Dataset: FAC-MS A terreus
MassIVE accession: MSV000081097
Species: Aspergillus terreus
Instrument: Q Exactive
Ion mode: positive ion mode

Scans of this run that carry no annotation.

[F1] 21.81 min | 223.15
strong (>30%): 149.0236
medium (5-30%): 59.0500 103.0759 150.0269 177.0549
weak (<5%): 113.9641 141.9587 178.0587

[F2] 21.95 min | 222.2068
strong (>30%): 149.0236
medium (5-30%): 59.0500 103.0759 177.0549

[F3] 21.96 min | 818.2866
strong (>30%): 370.0932 398.0891 455.1107
medium (5-30%): 62.9241 68.9808 70.0661 74.9607 219.9574 264.3041 269.0576 310.1059 425.8052 485.1192 542.1412 555.6707 629.1741 756.0617 784.6990

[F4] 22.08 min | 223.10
strong (>30%): 149.0236
medium (5-30%): 59.0501 103.0760 177.0549
weak (<5%): 89.0604 113.9640 141.9590 150.0270

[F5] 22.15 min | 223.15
strong (>30%): 149.0236
medium (5-30%): 59.0501 103.0760 177.0549
weak (<5%): 101.0967 113.9641 141.9590 150.0269

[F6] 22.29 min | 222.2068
strong (>30%): 59.0501 149.0236
medium (5-30%): 103.0759 177.0550
weak (<5%): 101.0966

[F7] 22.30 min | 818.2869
strong (>30%): 370.0927 398.0888 455.1109
medium (5-30%): 70.0660 85.8903 92.0835 153.9896 179.9882 234.7857 266.0238 409.0705 411.3716 459.9033 473.8475 542.1426 610.5717 629.1754 647.2950

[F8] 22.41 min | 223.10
strong (>30%): 59.0500 149.0236
medium (5-30%): 103.0759 150.0270 177.0549
weak (<5%): 89.0603 101.0967 113.9641 141.9589

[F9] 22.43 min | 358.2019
strong (>30%): 87.0448 91.0549 115.0394 149.0237
medium (5-30%): 251.0811 295.0717 296.0745
weak (<5%): 57.0708 71.0863 74.0608 85.0766 92.0581 150.0267 157.0499 177.1487 181.0418 183.8796 199.1446 200.2556 213.1854 249.8710 250.1886 251.0364 252.0854 268.2120 270.7156 314.2962 318.0876

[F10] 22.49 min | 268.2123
strong (>30%): 59.0501 98.9848 103.0760
medium (5-30%): 74.0610 81.0706 90.0557 195.1021 228.2328 236.0558 250.0701 251.0729 268.2126
weak (<5%): 89.0605 91.0590 92.0713 95.0862 97.1019 107.0863 109.1018 113.9646 121.1015 128.0710 135.1174 177.0920 191.0645 223.1548 250.1860 251.1177

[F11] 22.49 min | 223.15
strong (>30%): 59.0500 103.0759 149.0235
medium (5-30%): 141.9588 150.0269 177.0548
weak (<5%): 89.0603 113.9641 159.9693 178.0583

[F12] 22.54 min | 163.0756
strong (>30%): 89.0604 105.0341 163.0757
medium (5-30%): 57.0708 59.0501 83.0863 87.0448 100.0250 107.0708 145.0652
weak (<5%): 55.0552 69.0343 73.0292 81.0456 82.0146 84.9604 87.0560 88.0401 91.0549 101.0967 106.0374 107.0860 117.0703 121.0653 121.9583 122.0717 136.0873 146.0241

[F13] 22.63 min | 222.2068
strong (>30%): 59.0501 149.0236
medium (5-30%): 103.0759 177.0549
weak (<5%): 101.0965

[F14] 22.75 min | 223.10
strong (>30%): 59.0500 103.0759 149.0235
medium (5-30%): 141.9588 177.0548
weak (<5%): 89.0604 113.9641 150.0270 159.9694

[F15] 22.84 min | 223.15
strong (>30%): 59.0500 103.0758 149.0235
medium (5-30%): 150.0268 177.0548
weak (<5%): 89.0602 104.0791 113.9640 141.9588 159.9692

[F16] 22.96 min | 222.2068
strong (>30%): 59.0500 149.0235
medium (5-30%): 103.0759 177.0548
weak (<5%): 89.0604 101.0966

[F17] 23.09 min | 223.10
strong (>30%): 59.0501 103.0760 149.0236
medium (5-30%): 177.0550
weak (<5%): 89.0604 113.9642 141.9588 147.1019 150.0269 159.9693

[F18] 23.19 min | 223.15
strong (>30%): 59.0500 103.0759 149.0235
medium (5-30%): 150.0268 177.0548
weak (<5%): 60.0534 89.0603 104.0792 105.0341 113.9641 141.9588

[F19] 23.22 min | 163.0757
strong (>30%): 89.0604 105.0341 163.0757
medium (5-30%): 55.0552 57.0708 59.0501 83.0863 100.0250 106.0374 107.0709 145.0651
weak (<5%): 69.0343 73.0293 73.0656 81.0706 82.0146 87.0448 87.0560 91.0549 101.0967 107.0859 117.0704 121.0651 121.1016 122.0605 122.0717 136.0872 146.0241

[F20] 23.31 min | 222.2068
strong (>30%): 59.0501 103.0759 149.0236
medium (5-30%): 177.0549
weak (<5%): 89.0605 101.0967

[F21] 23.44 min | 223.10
strong (>30%): 59.0500 103.0759 149.0235
medium (5-30%): 177.0548
weak (<5%): 89.0603 101.0965 113.9641 141.9588 150.0268

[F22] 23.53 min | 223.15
strong (>30%): 59.0500 103.0759 149.0236
medium (5-30%): 141.9588 150.0269 177.0549
weak (<5%): 89.0604 97.9692 101.0967 104.0793 113.9641 159.9693 178.0584

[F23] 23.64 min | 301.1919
strong (>30%): 230.1178 233.1063 244.1335 258.1491 261.1011 301.1913
medium (5-30%): 70.0659 72.0816 98.0970 175.0644 231.1215 245.1369 259.1525
weak (<5%): 58.0660 85.0292 96.0814 120.0448 121.0481 193.0750 215.0955 251.1170 279.1120

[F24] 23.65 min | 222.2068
strong (>30%): 59.0500 103.0759 149.0236
medium (5-30%): 177.0549
weak (<5%): 89.0604 101.0966 177.1490

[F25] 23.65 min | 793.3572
strong (>30%): 379.1555 380.1397 397.1669 439.1660 457.1768 491.2085 509.2185 618.2719 793.3591
medium (5-30%): 299.1186 327.1133 354.1244 381.1414 382.1561 393.1604 461.1986 473.1982 474.1827 475.1779 492.1928 506.2215 551.2298 604.2566 620.2492 645.2852 646.2656 663.2947 681.3021

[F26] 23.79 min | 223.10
strong (>30%): 59.0500 103.0759 149.0236
medium (5-30%): 177.0548
weak (<5%): 60.0534 89.0604 101.0966 113.9641 141.9589 150.0269

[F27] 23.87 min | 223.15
strong (>30%): 59.0501 103.0760 149.0237
medium (5-30%): 141.9589 150.0271 177.0550
weak (<5%): 60.0534 87.0448 89.0604 104.0793 113.9643 147.1020 159.9693 178.0583

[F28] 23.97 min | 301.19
strong (>30%): 230.1178 244.1335 258.1492 261.1012 301.1913
medium (5-30%): 70.0659 72.0816 98.0970 175.0644 231.1212 233.1063 259.1526
weak (<5%): 58.0660 59.0500 96.0813 193.0753 215.0954 227.1301 245.1374 251.1164 279.1120

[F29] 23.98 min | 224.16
strong (>30%): 59.0500 103.0759 149.0236
medium (5-30%): 60.0534 104.0793 113.9641 141.9589 150.0269 177.0549
weak (<5%): 73.0656 87.0448 89.0604 93.0706 95.0862 105.0341 107.0862 109.1016 131.9746 133.0862 137.9645 147.1020 147.1171 151.0283 159.9695 178.0583

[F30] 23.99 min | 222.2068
strong (>30%): 59.0501 103.0760 149.0236
medium (5-30%): 177.0550
weak (<5%): 89.0604 101.0967 147.1019

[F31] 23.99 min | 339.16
strong (>30%): 293.1498
medium (5-30%): 58.0661 59.0500 60.0816 100.0399 294.1533

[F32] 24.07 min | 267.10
strong (>30%): 249.0661 250.0696
medium (5-30%): 59.0500 98.9847 103.0759 267.0963
weak (<5%): 89.0604 90.0556 248.0821 251.0728

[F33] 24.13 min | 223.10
strong (>30%): 59.0500 103.0759 149.0236
medium (5-30%): 177.0549
weak (<5%): 60.0534 89.0603 104.0792 113.9642 133.0861 141.9589 147.1019 150.0269

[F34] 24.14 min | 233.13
strong (>30%): 233.1286
medium (5-30%): 215.1181
weak (<5%): 57.0707 59.0500 69.0707 95.0860 97.0653 99.0445 101.0602 105.0340 111.0444 111.0808 115.0757 153.0911 155.0704 170.1178 171.1381 173.1073 191.0589 199.0969 216.1218 217.1074

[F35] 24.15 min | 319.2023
strong (>30%): 262.1441
medium (5-30%): 190.0865 232.1335 244.1337 263.1476 319.2020
weak (<5%): 157.0498 204.1024 275.1473 289.1913

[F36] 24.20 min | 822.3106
strong (>30%): 229.0278 265.0639 293.0587 295.0747 311.0693 346.0851
medium (5-30%): 70.0661 211.0172 227.0119 239.0485 263.0485 264.0438 266.0712 267.0799 281.0589 283.0743 309.0540 321.0536 323.0698 339.0645 348.1015 356.0667 361.0965 362.0796 363.1125 364.0956 423.1231 469.1284

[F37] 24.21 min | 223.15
strong (>30%): 59.0500 103.0759 149.0236
medium (5-30%): 141.9589 150.0269 177.0549
weak (<5%): 60.0534 87.0447 89.0604 104.0793 113.9642 147.1017

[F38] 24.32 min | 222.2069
strong (>30%): 59.0501 103.0760 149.0236
medium (5-30%): 177.0549
weak (<5%): 89.0603 177.1488

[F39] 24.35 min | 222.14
strong (>30%): 59.0501 103.0760 149.0236
medium (5-30%): 177.0550
weak (<5%): 89.0605 101.0968 177.1490 207.1123

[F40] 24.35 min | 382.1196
strong (>30%): 105.0341 134.0604 249.0663
medium (5-30%): 250.0698 364.1087 382.1191
weak (<5%): 95.0498 106.0374 106.0656 233.0712 338.1300

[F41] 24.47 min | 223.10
strong (>30%): 59.0501 149.0236
medium (5-30%): 103.0759 177.0549
weak (<5%): 87.0448 101.0967 113.9641 141.9589 150.0269 178.0854 195.0882 207.1121

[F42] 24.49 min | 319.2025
strong (>30%): 262.1442
medium (5-30%): 190.0866 263.1476 319.2018
weak (<5%): 157.0498 191.0899 232.1335 244.1337 278.0920 289.1912

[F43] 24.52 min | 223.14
strong (>30%): 59.0500 149.0235 223.1391
medium (5-30%): 103.0759 113.9641 141.9588 150.0269 177.0549
weak (<5%): 60.0534 89.0603 159.9692 178.0852 195.0878 207.1117

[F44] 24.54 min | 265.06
strong (>30%): 249.0662
medium (5-30%): 88.0764 265.0612
weak (<5%): 146.0239 147.0233 248.0823

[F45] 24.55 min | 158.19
strong (>30%): 59.0500
medium (5-30%): 158.1906
weak (<5%): 95.0862 102.0920 106.9924 117.0914

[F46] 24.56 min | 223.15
strong (>30%): 149.0237
medium (5-30%): 59.0501 103.0760 150.0271 177.0550
weak (<5%): 87.0448 89.0604 113.9642 141.9589 178.0857 207.1117

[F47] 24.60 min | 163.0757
strong (>30%): 89.0605 105.0341 163.0757
medium (5-30%): 55.0552 57.0708 59.0501 83.0864 87.0448 100.0250 106.0375 107.0709 145.0652
weak (<5%): 69.0344 73.0292 73.0657 81.0706 82.0146 91.0550 101.0968 107.0862 117.0704 121.0653 122.0607 122.0717 123.0447 136.0873 145.1015 146.0239

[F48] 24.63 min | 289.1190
strong (>30%): 152.0708 232.1336
medium (5-30%): 134.0603 160.0759
weak (<5%): 64.9975 69.0707 111.1173 112.1206 114.0919 119.0859 125.0002 153.0743 162.9737 169.0861 198.1239 214.1231 226.1187 233.1367

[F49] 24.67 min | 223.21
strong (>30%): 149.0236
medium (5-30%): 59.0501 103.0760 150.0269 177.0550
weak (<5%): 113.9642 141.9589 178.0584

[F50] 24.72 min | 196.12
strong (>30%): 59.0500 60.0534
medium (5-30%): 61.0543 81.0707 89.0604 95.0861 102.1000 113.9634 121.1007 126.0613 177.1619 178.1653 196.1197
weak (<5%): 73.0292 93.0706 101.0967 107.0860 109.1017 131.9735 133.0851 135.1159 137.0952 137.1316 160.1398 175.0967 177.1707 178.1499 179.1048

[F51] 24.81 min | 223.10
strong (>30%): 149.0236
medium (5-30%): 59.0501 103.0760 150.0269 177.0549
weak (<5%): 113.9642 141.9590 207.1119
